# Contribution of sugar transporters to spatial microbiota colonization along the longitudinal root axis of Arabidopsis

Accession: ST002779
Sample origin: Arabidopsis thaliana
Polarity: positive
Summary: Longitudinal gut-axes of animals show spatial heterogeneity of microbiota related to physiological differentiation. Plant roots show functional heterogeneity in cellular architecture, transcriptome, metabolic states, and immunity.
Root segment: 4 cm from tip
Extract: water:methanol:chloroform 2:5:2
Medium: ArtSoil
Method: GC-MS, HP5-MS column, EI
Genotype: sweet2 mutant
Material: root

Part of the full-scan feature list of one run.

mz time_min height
217.1 13.92 5.6e3
255.0 13.92 2.2e3
299.0 13.92 1.9e3
345.0 13.92 1.3e3
246.1 13.92 5.4e3
130.0 13.92 3.8e3
270.1 13.92 3.8e3
230.1 13.92 2.8e3
102.0 13.92 1.9e3
318.1 13.92 1.8e3
360.1 13.92 1.6e3
357.1 13.92 1.5e3
271.1 13.92 1.4e3
227.0 13.92 1.3e3
231.0 13.92 1.3e3
331.1 13.92 1.3e3
203.0 13.92 1.2e3
257.0 13.92 1.2e3
305.1 13.93 3.6e3
392.1 13.95 1.4e3
146.0 13.95 2.7e3
193.0 13.95 2.1e3
343.1 13.96 1.2e3
174.0 13.96 1.8e3
218.0 13.97 1.6e3
191.1 13.97 7.0e3
142.1 13.97 2.9e3
192.0 13.97 1.8e3
217.1 13.97 5.4e3
256.1 13.99 1.2e3
157.0 13.99 2.4e3
219.0 13.99 1.4e3
258.1 14.00 1.8e3
333.1 14.00 3.0e3
292.1 14.00 1.9e3
99.0 14.00 1.5e3
259.0 14.00 1.5e3
215.0 14.00 1.4e3
129.0 14.00 4.3e3
334.0 14.00 1.2e3
231.0 14.01 3.3e3
285.0 14.01 2.0e3
185.0 14.01 1.7e3
319.1 14.01 1.6e3
184.0 14.01 1.5e3
222.0 14.01 1.3e3
211.0 14.01 7.2e3
183.0 14.01 4.8e3
305.1 14.01 4.5e3
257.0 14.01 4.3e3
221.0 14.01 4.3e3
143.0 14.01 2.3e3
189.0 14.01 1.7e3
229.0 14.01 1.6e3
145.0 14.01 1.2e3
465.2 14.01 5.0e3
67.0 14.01 3.1e3
303.1 14.01 1.7e3
301.0 14.01 1.3e3
190.0 14.01 1.2e3
242.2 14.07 5.1e3
243.2 14.07 1.9e3
130.0 14.08 5.9e3
346.2 14.08 4.9e3
144.0 14.08 3.2e3
112.0 14.08 1.3e3
129.0 14.08 8.5e3
145.0 14.08 6.4e3
146.1 14.08 4.0e3
161.0 14.08 3.6e3
116.0 14.08 3.5e3
70.0 14.08 2.6e3
98.0 14.08 2.3e3
257.2 14.08 2.2e3
84.0 14.08 1.9e3
159.0 14.08 1.6e3
262.1 14.08 3.5e3
201.1 14.08 2.4e3
154.1 14.08 2.0e3
300.2 14.08 1.8e3
143.0 14.08 1.8e3
95.0 14.08 1.6e3
241.1 14.08 1.4e3
174.0 14.08 1.2e3
256.1 14.09 3.1e3
83.0 14.09 1.6e3
158.0 14.09 1.4e3
81.0 14.09 1.4e3
204.0 14.09 2.4e3
96.9 14.09 1.7e3
217.1 14.10 6.6e3
218.1 14.10 3.1e3
231.0 14.11 1.5e3
305.1 14.11 2.1e3
219.1 14.11 2.5e3
189.0 14.11 2.0e3
277.1 14.12 1.2e3
292.1 14.12 6.0e3
333.1 14.12 5.6e3
174.1 14.20 2.8e3
316.1 14.20 3.6e3
173.0 14.20 1.8e3
146.1 14.26 5.2e3
379.1 14.26 1.9e3
244.1 14.28 2.2e3
113.0 14.28 2.2e3
216.0 14.28 1.5e3
184.0 14.28 1.4e3
89.0 14.28 8.4e3
101.0 14.28 5.8e3
189.0 14.28 4.8e3
130.0 14.28 4.4e3
272.0 14.28 1.5e3
304.0 14.28 1.2e3
171.0 14.28 1.2e3
117.0 14.28 1.1e4
103.0 14.28 9.4e3
217.1 14.28 8.4e3
231.1 14.28 7.9e3
143.0 14.28 6.1e3
116.0 14.28 4.8e3
204.0 14.28 3.7e3
176.0 14.28 3.6e3
172.0 14.28 3.6e3
134.0 14.28 3.0e3
258.0 14.28 2.6e3
232.0 14.28 2.6e3
214.0 14.28 2.5e3
163.0 14.28 2.1e3
288.0 14.28 2.0e3
230.0 14.28 2.0e3
135.0 14.28 1.9e3
98.9 14.28 1.9e3
145.0 14.28 1.6e3
233.0 14.28 1.4e3
234.0 14.28 1.3e3
89.9 14.28 1.3e3
160.0 14.28 1.2e3
247.1 14.29 5.6e3
191.0 14.29 5.0e3
72.0 14.29 4.4e3
205.1 14.29 4.0e3
218.0 14.29 3.1e3
156.0 14.29 2.9e3
257.0 14.29 2.5e3
188.0 14.29 2.5e3
264.1 14.29 2.2e3
332.1 14.29 1.9e3
190.0 14.29 1.9e3
215.1 14.29 1.9e3
104.0 14.29 1.8e3
144.0 14.29 1.7e3
228.0 14.29 1.6e3
361.1 14.29 1.5e3
229.0 14.29 1.5e3
203.0 14.29 1.5e3
110.0 14.29 1.4e3
406.1 14.29 1.4e3
155.0 14.29 1.4e3
169.0 14.29 1.2e3
177.0 14.29 1.2e3
331.0 14.29 1.2e3
200.0 14.29 1.8e3
422.1 14.29 1.3e3
256.0 14.29 1.2e3
275.0 14.32 1.6e3
347.1 14.35 1.2e3
279.1 14.36 3.1e3
266.0 14.36 1.3e3
265.0 14.36 3.5e3
192.0 14.37 1.7e3
296.0 14.38 1.7e3
223.0 14.38 1.6e3
270.0 14.38 1.3e3
281.0 14.39 5.2e3
295.1 14.39 4.4e3
243.1 14.39 2.4e3
369.1 14.39 2.3e3
355.0 14.39 1.4e3
159.0 14.39 1.2e3
341.0 14.39 1.2e3
222.1 14.39 3.4e3
219.0 14.39 2.9e3
242.0 14.39 2.8e3
83.0 14.39 1.7e3
335.1 14.39 3.7e3
271.0 14.39 1.9e3
336.1 14.39 1.4e3
345.1 14.40 1.8e3
307.1 14.40 1.3e3
156.0 14.43 1.4e3
326.9 14.44 2.0e3
405.0 14.44 1.7e3
228.0 14.44 1.7e3
110.0 14.47 2.2e3
179.0 14.48 2.4e3
361.1 14.48 1.9e3
157.0 14.50 9.4e3
316.1 14.50 7.4e3
246.0 14.50 1.7e3
